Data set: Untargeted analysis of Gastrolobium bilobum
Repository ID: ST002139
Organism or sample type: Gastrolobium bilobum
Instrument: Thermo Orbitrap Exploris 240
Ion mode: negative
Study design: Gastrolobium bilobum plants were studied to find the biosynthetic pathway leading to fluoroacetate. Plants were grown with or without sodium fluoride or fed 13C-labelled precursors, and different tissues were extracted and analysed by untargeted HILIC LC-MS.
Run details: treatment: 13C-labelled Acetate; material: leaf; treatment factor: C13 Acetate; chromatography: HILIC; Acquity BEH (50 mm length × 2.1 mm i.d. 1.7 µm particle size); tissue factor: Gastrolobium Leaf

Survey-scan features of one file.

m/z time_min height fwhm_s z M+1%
345.0959 1.46 3.4e5 1 1 15
147.0663 1.46 1.4e5 2 - -
423.1121 1.46 1.2e5 1 - -
626.1703 1.46 9.6e4 3 - -
68.9957 1.46 9.1e4 1 - -
272.0888 1.47 1.6e5 1 - -
170.8709 1.47 1.1e5 1 - -
112.0152 1.47 5.2e4 3 - -
79.0176 1.47 5.1e4 4 - -
309.1192 1.47 6.0e4 2 - -
68.9957 1.48 1.0e5 1 - -
175.0249 1.48 8.7e4 1 - -
385.1141 1.48 7.7e4 1 - -
175.0612 1.48 2.5e5 2 1 12
187.0975 1.48 5.8e4 5 - -
659.1384 1.48 5.9e5 3 1 31
669.1674 1.48 2.6e5 2 1 29
69.2408 1.48 2.3e5 1 - -
343.1399 1.48 1.1e5 1 - -
69.3524 1.48 5.8e4 1 - -
355.1035 1.48 4.2e5 1 1 24
363.0700 1.48 6.3e4 2 - -
142.8967 1.48 6.1e4 1 - -
723.0868 1.48 5.4e4 4 - -
165.0226 1.49 1.1e5 5 - -
75.0087 1.49 9.5e4 8 - -
388.0920 1.49 4.9e5 1 1 15
361.0731 1.49 1.6e5 1 - -
142.9986 1.49 8.7e4 5 - -
371.1019 1.49 1.9e5 2 - -
251.0207 1.49 1.1e5 2 - -
98.9068 1.49 9.0e4 5 - -
190.0356 1.49 5.5e4 5 - -
269.0315 1.49 2.7e5 2 1 15
165.0226 1.49 1.4e5 3 - -
85.0295 1.49 6.4e4 3 - -
197.0288 1.49 5.9e4 1 - -
237.0252 1.50 3.1e5 5 - -
204.0878 1.50 2.6e5 2 - -
222.9347 1.50 1.6e5 1 - -
111.0087 1.50 1.3e5 4 - -
215.0393 1.50 1.1e5 1 - -
144.9919 1.50 7.4e4 4 - -
174.9028 1.50 5.7e4 2 - -
455.1538 1.50 5.3e4 1 - -
261.0004 1.50 1.7e5 1 - -
267.0834 1.50 1.1e5 2 - -
487.0910 1.50 1.0e5 1 - -
205.9324 1.50 8.4e4 2 - -
476.1445 1.50 7.4e4 1 - -
513.0386 1.50 7.3e4 1 - -
263.9380 1.50 6.7e4 1 - -
500.1621 1.50 6.3e4 1 - -
290.9221 1.50 6.2e4 1 - -
459.1545 1.50 5.3e4 1 - -
423.1429 1.50 2.8e5 1 1 20
174.9880 1.50 5.4e4 1 - -
501.1596 1.51 9.3e4 1 - -
421.1367 1.51 1.0e5 1 - -
235.0823 1.51 1.7e5 1 - -
130.0510 1.51 1.2e5 2 - -
69.2409 1.51 8.6e4 1 - -
230.1034 1.51 1.6e5 1 - -
373.1170 1.51 8.2e4 1 - -
719.1491 1.51 6.9e4 1 - -
390.1079 1.52 1.9e5 1 - -
184.0615 1.52 1.7e5 2 - -
287.0082 1.52 1.5e5 1 - -
483.1536 1.52 8.1e4 1 - -
166.0509 1.52 6.2e4 2 - -
363.0885 1.52 6.1e4 1 - -
168.9810 1.52 6.0e4 3 - -
159.8869 1.52 5.5e4 1 - -
94.9808 1.52 5.3e5 1 - -
449.2029 1.52 1.3e5 1 1 20
593.1512 1.52 4.5e5 2 1 35
656.1463 1.52 1.0e5 2 - -
629.1280 1.52 9.5e4 2 - -
189.0403 1.52 7.6e4 2 - -
116.9285 1.53 1.6e5 2 - -
188.0353 1.53 1.5e5 1 - -
413.2182 1.53 1.1e5 1 - -
267.0722 1.53 6.3e4 2 - -
202.0734 1.53 6.0e4 1 - -
589.1564 1.53 1.1e5 1 - -
226.0124 1.53 6.9e4 8 - -
370.0990 1.53 5.3e4 1 - -
181.0176 1.53 5.1e5 2 - -
199.0379 1.53 3.4e5 1 - -
253.9977 1.53 5.9e4 1 - -
363.0286 1.54 2.2e5 1 - -
209.0667 1.54 1.7e5 2 - -
252.0515 1.54 1.7e5 1 - -
201.0350 1.54 1.1e5 2 - -
342.9709 1.54 1.1e5 1 - -
431.0160 1.54 8.5e4 1 - -
351.1198 1.54 7.7e4 2 - -
353.0000 1.54 7.4e4 1 - -
208.0615 1.54 7.3e4 2 - -
344.9678 1.54 6.9e4 1 - -
285.0858 1.54 6.0e4 1 - -
323.0886 1.54 3.2e5 1 1 17
362.9698 1.54 3.0e5 16 - -
284.0624 1.54 2.4e5 1 - -
217.0982 1.54 1.4e5 1 - -
325.0779 1.54 5.6e4 2 - -
274.8905 1.54 5.3e4 6 - -
301.0596 1.54 5.1e4 1 - -
418.0992 1.54 2.2e5 1 - -
401.1091 1.54 2.2e5 1 - -
391.0802 1.54 2.0e5 1 - -
257.0433 1.54 1.8e5 2 - -
227.9998 1.54 1.4e5 14 - -
68.9958 1.54 1.3e5 5 - -
221.0667 1.54 1.1e5 2 - -
259.0403 1.54 9.1e4 1 - -
226.0568 1.54 5.8e4 2 - -
135.0425 1.54 5.2e4 1 - -
340.8376 1.54 1.4e5 8 - -
247.0724 1.54 1.3e5 3 - -
228.9995 1.54 8.5e4 4 - -
393.0772 1.54 7.3e4 1 - -
244.0132 1.54 5.9e4 2 - -
214.8800 1.55 3.7e5 6 - -
361.0698 1.55 2.0e5 1 - -
371.0984 1.55 1.6e5 1 - -
336.8588 1.55 1.5e5 7 - -
216.8769 1.55 1.4e5 3 - -
388.0886 1.55 2.3e5 1 - -
341.8353 1.55 2.0e5 7 - -
66.0098 1.55 9.8e4 1 - -
123.9021 1.55 9.7e4 5 - -
143.8652 1.55 9.4e4 5 - -
199.8868 1.55 6.1e4 7 - -
342.8772 1.55 5.4e4 6 - -
197.8898 1.55 1.5e5 5 - -
363.0663 1.55 6.4e4 1 - -
207.9186 1.56 9.4e4 4 - -
185.8657 1.56 2.2e5 5 - -
243.1713 1.56 5.2e4 1 - -
449.2022 1.56 6.2e4 1 - -
228.0878 1.56 5.2e4 2 - -
188.8614 1.56 1.1e5 5 - -
331.9325 1.56 5.7e4 5 - -
141.8681 1.57 1.4e5 5 - -
387.1661 1.57 1.3e5 2 - -
285.9085 1.57 1.1e5 6 - -
113.9889 1.57 1.0e5 11 - -
137.9867 1.57 5.6e4 8 - -
182.8966 1.57 1.2e5 6 - -
469.1116 1.57 9.5e4 1 - -
168.9894 1.57 6.6e4 13 - -
267.0735 1.57 5.8e5 1 - -
335.0609 1.57 9.2e4 1 - -
227.0545 1.57 8.4e4 1 - -
326.8299 1.57 7.8e4 7 - -
479.1404 1.57 7.0e4 1 - -
342.8361 1.57 6.9e4 5 - -
496.1307 1.57 6.5e4 1 - -
174.8649 1.57 6.1e4 7 - -
183.9919 1.58 2.4e5 25 - -
155.8742 1.58 2.3e5 7 - -
386.8413 1.58 2.3e5 7 - -
335.8910 1.58 1.8e5 7 - -
376.8123 1.58 1.0e5 5 - -
472.8336 1.58 5.8e4 4 - -
271.9213 1.58 5.3e4 3 - -
191.8551 1.58 3.6e5 5 - -
245.9842 1.58 1.7e5 7 - -
330.0689 1.58 6.9e4 1 - -
197.8522 1.58 6.7e4 6 - -
238.8582 1.58 5.1e4 4 - -
388.8413 1.58 5.0e4 7 - -
174.9263 1.58 5.0e4 2 - -
212.9792 1.58 1.4e5 12 - -
408.8230 1.58 9.4e4 4 - -
173.0045 1.58 5.5e4 13 - -
161.0092 1.59 9.1e4 2 - -
431.1187 1.59 6.1e4 1 - -
234.7614 1.59 5.9e4 6 - -
195.8552 1.59 6.1e4 6 - -
404.8461 1.59 6.0e4 6 - -
230.7662 1.59 5.8e4 3 - -
231.9435 1.59 1.2e5 7 - -
147.0663 1.59 1.1e5 4 - -
232.7638 1.59 7.9e4 4 - -
240.8708 1.59 6.4e4 5 - -
348.8588 1.59 6.2e4 2 - -
327.8591 1.59 6.0e4 4 - -
330.8071 1.59 5.4e4 2 - -
93.0079 1.59 5.1e5 9 - -
389.1818 1.59 1.9e5 1 - -
226.8012 1.59 9.3e4 3 - -
203.9368 1.59 8.0e4 7 - -
194.9886 1.59 6.2e4 7 - -
280.0462 1.60 9.1e4 1 - -
275.0772 1.60 8.9e4 2 - -
239.9030 1.60 6.8e4 3 - -
339.8383 1.60 5.1e5 9 - -
68.9958 1.60 1.2e5 1 - -
159.8787 1.60 6.6e4 4 - -
421.1351 1.60 5.4e4 1 - -
258.9159 1.60 2.5e5 7 - -
118.9926 1.60 2.3e5 15 - -
138.8602 1.60 2.1e5 9 - -
157.8719 1.60 1.5e5 7 - -
215.0328 1.60 4.8e5 4 1 11
224.8035 1.60 1.3e5 4 - -
223.9086 1.60 1.0e5 6 - -
244.9854 1.61 1.1e5 9 - -
323.9001 1.61 6.0e4 1 - -
146.9660 1.61 2.6e5 7 - -
175.9418 1.61 9.3e4 2 - -
283.0096 1.61 9.1e4 1 - -
143.9521 1.61 8.8e4 4 - -
66.0098 1.61 8.1e4 3 - -
329.0852 1.61 7.8e4 1 - -
112.0152 1.61 5.8e4 4 - -
266.0895 1.61 4.8e5 1 1 13
311.1138 1.61 1.1e5 1 - -
334.0770 1.61 9.0e4 1 - -
157.9314 1.61 8.5e4 5 - -
302.0662 1.61 7.9e4 1 - -
337.8433 1.61 7.9e4 2 - -
170.9970 1.61 6.4e4 1 - -
242.0518 1.61 2.0e5 4 - -
68.9957 1.61 1.3e5 1 - -
179.0561 1.61 8.9e4 4 - -
126.9050 1.61 7.7e4 8 - -
451.2183 1.61 7.1e4 1 - -
195.0510 1.61 6.1e4 5 - -
225.8973 1.61 5.5e4 4 - -
151.0612 1.62 2.9e5 2 - -
217.0298 1.62 2.1e5 3 - -
98.9719 1.62 9.5e4 3 - -
293.0489 1.62 9.1e4 3 - -
180.9731 1.62 6.9e4 3 - -
242.0154 1.62 6.0e4 2 - -
358.0992 1.62 6.0e4 1 - -
142.9446 1.62 5.7e4 7 - -
197.0666 1.62 3.8e5 2 - -
172.8303 1.62 3.1e5 6 - -
273.8911 1.62 1.4e5 6 - -
248.9600 1.62 5.9e4 3 - -
117.9287 1.62 5.3e4 1 - -
214.0569 1.62 2.3e5 2 - -
326.9034 1.62 1.5e5 6 - -
68.9958 1.62 1.2e5 2 - -
68.0016 1.62 1.2e5 2 - -
491.1771 1.62 9.6e4 1 - -
390.8699 1.62 5.3e4 6 - -
496.1309 1.62 2.9e5 1 1 17
185.9473 1.62 1.1e5 4 - -
318.9798 1.62 1.0e5 2 - -
214.9965 1.62 8.5e4 2 - -
161.0455 1.62 7.0e4 6 - -
190.8883 1.62 6.3e4 4 - -
233.9299 1.63 5.1e5 7 1 8
469.1119 1.63 3.5e5 1 1 23
479.1407 1.63 2.2e5 1 1 20
510.1463 1.63 1.8e5 1 1 25
174.8286 1.63 1.4e5 4 - -
265.0541 1.63 1.3e5 2 - -
269.0546 1.63 1.3e5 1 - -
249.9423 1.63 1.3e5 3 - -
142.9818 1.63 1.2e5 6 - -
433.1353 1.63 8.0e4 1 - -
296.0735 1.63 7.5e4 1 - -
195.9059 1.63 6.9e4 5 - -
210.9692 1.63 6.9e4 3 - -
100.9336 1.63 6.4e5 4 - -
144.9235 1.63 6.0e5 5 - -
194.9058 1.63 4.0e5 4 - -
493.1562 1.63 3.2e5 1 1 27
483.1275 1.63 2.7e5 1 1 21
248.9218 1.63 1.5e5 4 - -
101.9338 1.63 8.2e4 3 - -
129.9758 1.63 8.0e4 1 - -
115.9208 1.63 5.8e4 3 - -
188.9414 1.63 2.2e5 5 - -
330.0469 1.63 1.1e5 2 - -
300.0938 1.63 9.5e4 1 - -
210.9312 1.63 7.3e4 2 - -
189.9402 1.63 7.0e4 7 - -
172.9579 1.63 5.5e4 3 - -
170.8332 1.63 4.8e5 6 - -
168.8363 1.63 3.3e5 5 - -
185.0222 1.63 2.0e5 4 - -
229.9973 1.63 2.0e5 15 - -
129.9364 1.63 1.6e5 8 - -
128.9597 1.63 9.1e4 2 - -
204.0855 1.63 6.5e4 3 - -
394.8909 1.63 5.8e4 3 - -
176.8259 1.63 5.3e4 1 - -
311.1687 1.63 5.1e4 7 - -
273.0748 1.64 3.3e5 1 - -
283.1036 1.64 2.1e5 1 - -
177.9031 1.64 1.6e5 4 - -
208.9347 1.64 1.4e5 1 - -
275.0717 1.64 1.3e5 1 - -
93.0206 1.64 1.3e5 3 - -
249.1245 1.64 1.1e5 1 - -
126.8810 1.64 1.1e5 2 - -
172.8678 1.64 3.5e5 7 - -
180.8996 1.64 3.2e5 8 - -
173.8288 1.64 1.6e5 1 - -
165.8367 1.64 1.5e5 1 - -
127.0261 1.64 1.5e5 1 - -
190.0218 1.64 1.2e5 1 - -
255.9269 1.64 1.1e5 1 - -
325.8622 1.64 1.1e5 7 - -
248.8871 1.64 1.1e5 6 - -
140.9861 1.64 5.5e4 2 - -
215.1401 1.64 6.5e5 1 - -
171.8315 1.64 6.0e5 1 - -
315.8335 1.64 5.6e5 1 - -
170.8708 1.64 5.4e5 7 - -
359.8769 1.64 1.7e5 1 - -
357.8805 1.64 1.5e5 1 - -
275.8797 1.64 1.4e5 2 - -
321.9037 1.64 1.2e5 1 - -
102.9568 1.64 1.1e5 1 - -
317.8302 1.64 4.7e5 1 - -
319.8261 1.64 2.3e5 1 - -
234.8507 1.64 2.2e5 1 - -
192.9001 1.64 1.6e5 1 - -
259.8971 1.64 1.6e5 1 - -
269.8445 1.64 1.4e5 1 - -
217.8503 1.64 9.9e4 1 - -
220.8454 1.64 8.8e4 1 - -
196.8771 1.64 8.8e4 1 - -
184.8684 1.65 3.9e5 2 - -
218.9653 1.65 2.6e5 1 - -
265.8862 1.65 2.1e5 1 - -
295.8736 1.65 1.4e5 1 - -
217.8656 1.65 6.6e5 1 - -
116.9285 1.65 3.4e5 7 - -
203.8443 1.65 6.2e5 1 - -
161.8499 1.65 6.2e5 1 - -
183.8345 1.65 5.7e5 1 - -
125.8732 1.65 4.1e5 1 - -
438.6637 1.65 3.7e5 1 - -
440.6609 1.65 3.6e5 1 - -
127.8703 1.65 2.4e5 1 - -
177.8452 1.65 1.7e5 1 - -
163.8468 1.65 5.4e5 1 - -
211.8308 1.65 3.3e5 1 - -
221.9029 1.65 6.0e5 2 - -
150.8866 1.65 2.1e5 1 - -
94.9251 1.66 4.9e5 1 - -
119.9076 1.66 2.9e5 1 - -
75.0087 1.66 2.1e5 2 - -
239.0773 1.66 3.3e5 17 - -
170.8480 1.67 3.9e5 1 - -
233.8537 1.67 2.9e5 1 - -
140.9759 1.67 2.6e5 1 - -
198.8143 1.67 2.3e5 2 - -
227.0596 1.67 5.8e5 2 - -
220.8537 1.67 4.9e5 2 - -
215.8767 1.67 4.1e5 1 - -
136.8917 1.67 3.9e5 2 - -
196.8770 1.67 3.6e5 1 - -
333.7999 1.67 3.2e5 1 - -
227.0549 1.67 6.4e5 2 - -
132.8678 1.67 6.1e5 2 - -
178.8338 1.67 4.3e5 1 - -
287.8110 1.67 4.3e5 1 - -
262.8127 1.67 2.9e5 1 - -
235.8507 1.67 2.1e5 1 - -
222.8506 1.67 3.7e5 1 - -
110.8990 1.68 6.1e5 1 - -
93.0079 1.68 5.4e5 8 - -
61.9884 1.68 6.0e5 2 - -
134.8652 1.68 4.7e5 2 - -
118.9308 1.68 4.0e5 1 - -
120.0316 1.69 2.3e5 0 - -
287.0440 1.69 3.1e5 1 - -
758.6692 1.69 5.3e4 1 - -
801.6492 1.70 7.1e4 1 - -
800.6496 1.70 6.6e4 2 - -
384.8399 1.70 5.4e4 2 - -
843.6304 1.70 8.4e4 1 1 72
842.6310 1.70 5.5e4 1 - -
885.6112 1.70 5.5e4 1 - -
802.6487 1.70 8.3e4 1 - -
548.7665 1.70 3.6e5 2 1 11
632.7277 1.70 1.7e5 2 - -
759.6694 1.70 6.4e4 1 - -
634.7260 1.71 9.3e4 2 - -
716.6888 1.71 9.0e4 2 - -
248.0331 1.71 6.6e4 1 - -
760.6688 1.71 6.1e4 1 - -
120.0316 1.71 2.1e5 1 - -
227.0561 1.71 6.0e4 2 - -
75.0087 1.71 1.2e5 2 - -
479.1407 1.72 1.4e5 1 1 19
454.7763 1.72 7.7e4 1 - -
370.8148 1.72 1.2e5 1 - -
98.9068 1.72 1.1e5 1 - -
532.7926 1.72 6.9e4 1 - -
